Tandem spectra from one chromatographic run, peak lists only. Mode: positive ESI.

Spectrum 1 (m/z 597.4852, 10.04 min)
m/e:
135.116 147.116 261.221 263.235 311.260 337.274 495.438 587.499 595.594 597.485
INTENSITY:
1 1 1 1 2 1 14 36 1 100

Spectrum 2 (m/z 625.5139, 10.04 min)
m/e:
339.288 495.436 587.499 597.486 625.514
INTENSITY:
2 9 21 91 100

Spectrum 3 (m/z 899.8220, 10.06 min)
m/e:
314.269 549.483 550.489 551.491 552.496 575.499 576.503 577.508 578.510 597.484 598.488 599.496 600.502 601.509 602.515 603.523 604.526 605.539 606.544 624.503 625.506 626.513 627.521 628.528 864.745 879.740 881.747 882.750 893.721 896.928
INTENSITY:
3 4 7 10 5 8 21 33 23 6 14 38 59 76 72 21 19 4 4 7 17 16 9 8 7 61 7 100 22 7

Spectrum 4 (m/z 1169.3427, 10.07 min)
m/e:
221.085 265.252 299.062 355.073 429.089 503.104 599.498 601.518 623.497 625.512 647.501 649.516 673.497 673.517 929.752 946.772 1127.993 1128.317
INTENSITY:
2 3 5 11 14 3 5 100 3 19 26 24 4 3 7 11 2 65

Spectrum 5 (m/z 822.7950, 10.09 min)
m/e:
263.237 264.241 520.443 521.452 522.458 523.468 524.474 525.477 547.471 548.474 549.477 550.489 551.493 552.504 553.507 561.482 575.501 576.505 577.507 578.519 579.521 604.536 605.538 805.715 820.137
INTENSITY:
3 4 3 10 8 31 69 64 28 91 100 20 24 4 4 3 22 80 96 4 5 4 6 7 5

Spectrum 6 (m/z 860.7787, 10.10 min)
m/e:
337.272 339.289 537.487 549.485 559.470 560.469 561.485 562.491 563.495 564.504 565.503 571.471 573.487 575.499 576.502 577.511 585.486 586.493 587.499 589.512 599.498 600.502 601.516 602.517 603.527 605.547 823.714 841.721 843.732 858.752
INTENSITY:
4 2 7 3 17 3 50 10 21 2 3 4 8 20 5 6 16 3 8 4 26 4 39 6 12 2 3 18 10 100

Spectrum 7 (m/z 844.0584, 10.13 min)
m/e:
261.221 313.274 499.453 509.453 517.462 549.487 551.500 573.486 575.499 601.516 782.563 782.720 811.718 829.725
INTENSITY:
6 3 3 4 2 3 11 30 20 5 9 7 10 100

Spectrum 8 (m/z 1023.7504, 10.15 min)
m/e:
195.036 601.513 623.503 625.516 627.534 647.503 649.519 651.530 653.544 699.538 955.770 955.819 972.796 977.752 1023.742
INTENSITY:
22 4 3 4 17 2 3 3 4 5 5 2 61 100 8

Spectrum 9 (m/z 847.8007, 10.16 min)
m/e:
261.221 313.274 509.455 535.472 537.487 546.456 547.470 548.474 549.486 550.489 551.501 552.504 563.500 573.486 574.489 575.500 576.504 577.517 578.520 601.517 602.520 604.537 808.735 812.718 830.729 845.069
INTENSITY:
4 3 2 6 4 3 10 17 27 42 18 30 3 49 100 24 49 5 8 7 17 3 14 6 22 4

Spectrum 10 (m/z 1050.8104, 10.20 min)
m/e:
195.036 196.039 599.506 601.513 904.742 948.809 953.753 989.722 989.757 989.826
INTENSITY:
91 9 3 4 40 2 100 15 4 29

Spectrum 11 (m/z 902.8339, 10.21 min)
m/e:
59.064 574.487 577.510 599.499 600.503 601.508 602.514 603.521 604.527 605.530 606.543 607.546 628.528 645.484 646.484 867.760 884.767 885.769 895.714 899.869 899.935
INTENSITY:
4 3 3 4 19 53 83 100 90 56 7 5 3 5 12 5 9 78 27 5 5

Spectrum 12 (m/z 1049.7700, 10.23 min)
m/e:
195.036 613.522 615.532 637.519 639.534 647.501 663.537 673.512 878.720 902.723 939.809 943.791 960.798 1049.771
INTENSITY:
76 2 20 2 8 2 3 3 4 2 31 4 100 48

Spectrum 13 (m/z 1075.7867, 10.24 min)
m/e:
195.036 939.821 960.800 1049.770 1049.829 1075.783
INTENSITY:
100 2 12 16 5 62

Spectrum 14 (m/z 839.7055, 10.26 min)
m/e:
59.065 313.275 535.468 537.486 537.516 538.490 549.479 551.502 561.485 562.494 563.494 564.499 565.505 575.500 576.506 577.516 578.515 579.525 580.533 583.466 589.516 834.753 837.616 837.757 839.701
INTENSITY:
2 3 9 20 4 2 3 3 33 3 5 5 3 24 4 28 3 3 3 3 3 70 2 100 100

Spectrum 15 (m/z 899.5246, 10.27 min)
m/e:
203.179 239.237 263.237 265.253 269.226 270.229 287.237 288.240 313.271 314.274 337.272 339.289 340.293 551.501 552.505 575.501 576.504 577.516 578.519 587.501 589.516 597.485 598.489 599.501 600.504 601.516 602.519 603.532 604.535 625.516 626.520 628.536 864.748 881.755 882.758 896.936
INTENSITY:
5 3 2 3 6 3 10 5 15 6 2 9 4 22 26 9 11 86 100 3 6 8 11 49 56 46 54 11 15 52 76 2 8 12 74 6

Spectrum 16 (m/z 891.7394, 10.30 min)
m/e:
59.064 239.237 263.237 265.254 313.273 339.287 575.501 577.515 601.516 603.531 857.757
INTENSITY:
6 3 4 5 3 3 100 78 84 23 2

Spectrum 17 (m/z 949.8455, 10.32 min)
m/e:
203.181 293.228 311.237 312.239 341.304 342.309 591.532 602.521 603.534 604.537 627.534 628.535 637.520 647.498 648.507 649.519 650.520 651.534 652.537 914.768 919.777 929.754 932.776 936.800 946.795
INTENSITY:
3 3 8 3 6 3 25 3 64 100 13 24 6 13 24 11 14 9 18 3 6 71 33 68 5

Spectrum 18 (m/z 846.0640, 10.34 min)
m/e:
239.239 263.235 313.284 547.468 549.474 549.502 551.504 575.503 577.503 603.529 625.492 625.518 627.534 651.532 813.735 831.739
INTENSITY:
2 4 9 3 6 2 100 64 4 6 4 25 30 60 9 74

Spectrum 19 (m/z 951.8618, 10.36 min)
m/e:
295.241 313.252 314.256 337.273 339.289 341.305 577.518 578.520 601.516 602.520 603.533 604.536 623.501 624.503 625.518 626.518 629.548 630.553 649.516 650.520 651.533 652.536 653.549 654.551 677.547 678.551 916.784 933.792 934.792 948.803
INTENSITY:
3 10 4 5 6 4 5 4 20 15 76 68 6 7 5 6 33 35 38 41 49 52 45 47 5 6 7 20 100 9

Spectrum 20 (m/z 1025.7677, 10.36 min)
m/e:
195.035 604.536 654.555 934.797 951.818 955.767 1025.768
INTENSITY:
12 2 2 4 12 100 5

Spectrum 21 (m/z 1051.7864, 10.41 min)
m/e:
195.035 880.741 895.727 915.808 1051.780
INTENSITY:
45 3 5 100 22

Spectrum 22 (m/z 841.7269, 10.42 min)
m/e:
535.464 537.486 549.486 551.501 563.502 565.517 577.517 579.532 591.534 836.769 841.722
INTENSITY:
5 56 12 20 100 13 60 3 7 53 51

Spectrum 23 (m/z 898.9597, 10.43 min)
m/e:
263.237 265.254 287.236 313.267 339.289 551.502 573.486 575.502 577.517 579.533 589.518 591.533 597.486 599.501 601.517 603.531 615.533 617.549 625.516 629.552 871.779 881.757 888.798
INTENSITY:
3 3 3 4 4 13 2 12 30 8 80 61 3 32 100 26 12 5 17 2 2 23 4

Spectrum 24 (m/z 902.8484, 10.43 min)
m/e:
263.237 264.241 265.251 339.288 340.293 341.302 551.503 552.506 553.510 575.499 576.506 577.516 578.521 579.525 599.503 600.505 601.511 602.519 603.525 604.536 605.539 606.553 607.555 627.532 628.537 629.541 867.772 884.780 885.779 898.786 899.950
INTENSITY:
4 3 3 3 2 3 3 4 3 2 3 7 7 7 22 57 85 88 100 94 86 12 13 3 11 14 10 6 69 7 6

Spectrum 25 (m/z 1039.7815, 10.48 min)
m/e:
195.034 263.236 587.503 589.516 599.498 601.516 603.531 615.531 617.548 619.558 627.536 629.549 897.784 914.812 1039.781
INTENSITY:
6 3 4 5 31 60 8 71 100 3 6 5 15 32 5

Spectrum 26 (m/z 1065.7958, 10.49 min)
m/e:
195.035 259.071 577.516 589.524 599.497 601.516 601.552 603.528 615.534 617.549 617.589 619.553 627.529 629.539 727.451 829.702 879.744 881.725 881.756 897.786 897.825 914.741 914.815 914.854 957.783 981.808 986.746 1004.762 1039.651 1039.710 1039.771 1039.865 1039.922 1065.801
INTENSITY:
100 2 3 4 20 42 3 4 36 79 3 2 5 5 2 5 4 4 10 21 3 4 37 3 9 2 6 6 6 6 52 3 7 54

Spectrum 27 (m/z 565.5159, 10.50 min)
m/e:
159.016 195.036 268.969 310.996 329.009 353.047 371.052 565.515
INTENSITY:
4 22 4 4 12 3 76 100

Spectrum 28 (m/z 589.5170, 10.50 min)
m/e:
67.056 71.088 81.070 95.088 135.116 195.035 201.046 253.251 265.253 268.950 286.960 310.999 327.287 329.005 353.044 371.054 395.074 565.478 565.517 565.594 589.515
INTENSITY:
1 1 1 1 1 7 1 1 1 2 1 1 1 3 1 18 3 1 21 1 100

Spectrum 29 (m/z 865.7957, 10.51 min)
m/e:
239.238 265.254 313.275 549.485 551.502 577.517 579.533 605.546 865.787
INTENSITY:
4 3 2 8 51 100 4 4 32

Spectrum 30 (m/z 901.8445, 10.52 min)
m/e:
203.180 204.184 269.227 270.231 287.238 288.241 313.274 314.278 341.306 342.310 577.521 578.521 579.534 580.537 599.503 600.506 601.519 602.522 603.534 604.537 606.553 627.534 628.537 866.764 883.773 884.775 898.944
INTENSITY:
7 2 8 3 13 5 9 3 9 4 3 4 93 100 32 39 25 28 24 26 2 22 34 3 5 38 4

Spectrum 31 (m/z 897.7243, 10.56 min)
m/e:
264.268 591.529 592.534 603.533 604.533 609.543 855.735 871.729 871.863 891.801 897.728
INTENSITY:
2 2 4 3 2 2 17 2 3 60 100

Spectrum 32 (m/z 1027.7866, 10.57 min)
m/e:
195.036 603.535 629.550 631.564 651.533 653.551 657.582 677.551 679.565 681.581 957.791 961.818 978.846 1027.772
INTENSITY:
14 6 7 14 14 4 4 5 11 7 5 18 100 7

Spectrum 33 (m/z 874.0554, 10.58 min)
m/e:
147.118 161.132 175.150 184.076 187.148 189.165 201.168 203.183 215.179 219.209 243.208 245.228 247.240 257.224 259.243 263.236 273.254 287.238 368.190 369.135 369.349 574.480 574.505 575.493 575.533 576.502 576.533 578.528 591.514 599.490 600.505 602.512 617.529 690.633 690.705 856.746
INTENSITY:
2 6 5 2 3 3 3 5 5 3 5 3 3 2 2 5 2 4 3 4 100 3 2 12 3 13 4 5 2 4 12 3 3 8 2 8

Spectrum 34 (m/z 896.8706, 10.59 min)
m/e:
262.251 563.504 575.503 577.517 589.518 591.533 593.551 603.533 605.550 612.605 617.550 619.563 631.567 873.791 890.813 896.875
INTENSITY:
3 2 6 7 4 100 5 53 2 3 10 3 2 2 65 32

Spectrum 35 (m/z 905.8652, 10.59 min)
m/e:
263.237 265.252 341.304 575.503 576.503 577.508 578.516 601.518 602.521 603.527 604.531 605.541 606.544 607.555 608.558 629.550 631.555 632.558 870.784 888.798 902.958
INTENSITY:
2 3 2 3 2 4 2 23 27 85 68 100 69 40 29 3 4 4 2 15 3

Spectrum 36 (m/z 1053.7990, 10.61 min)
m/e:
195.036 601.515 629.546 631.562 943.840 1053.798
INTENSITY:
35 3 4 3 100 15

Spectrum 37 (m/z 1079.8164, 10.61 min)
m/e:
195.036 943.841 1053.798 1079.815
INTENSITY:
100 32 16 52

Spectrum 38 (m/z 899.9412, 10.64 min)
m/e:
527.479 537.522 538.523 545.487 577.517 578.522 579.534 591.529 599.499 600.503 601.516 602.519 603.534 605.545 612.541 617.546 625.513 626.519 629.548 867.774 868.779 881.793 882.756 885.716 885.786
INTENSITY:
4 4 5 3 4 4 2 2 7 17 38 26 8 4 4 5 2 4 4 6 4 4 12 3 100

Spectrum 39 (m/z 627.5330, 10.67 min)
m/e:
195.036 310.997 329.005 371.053 565.517 627.531
INTENSITY:
8 2 4 26 100 98

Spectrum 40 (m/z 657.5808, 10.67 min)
m/e:
371.053 565.514 627.533 657.579
INTENSITY:
9 54 100 39

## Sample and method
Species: Rattus norvegicus
Preparation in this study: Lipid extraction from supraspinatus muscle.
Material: supraspinatus muscle
Time: 60 days after surgery
Setting: left shoulder
Health: rotator cuff tear
Dataset: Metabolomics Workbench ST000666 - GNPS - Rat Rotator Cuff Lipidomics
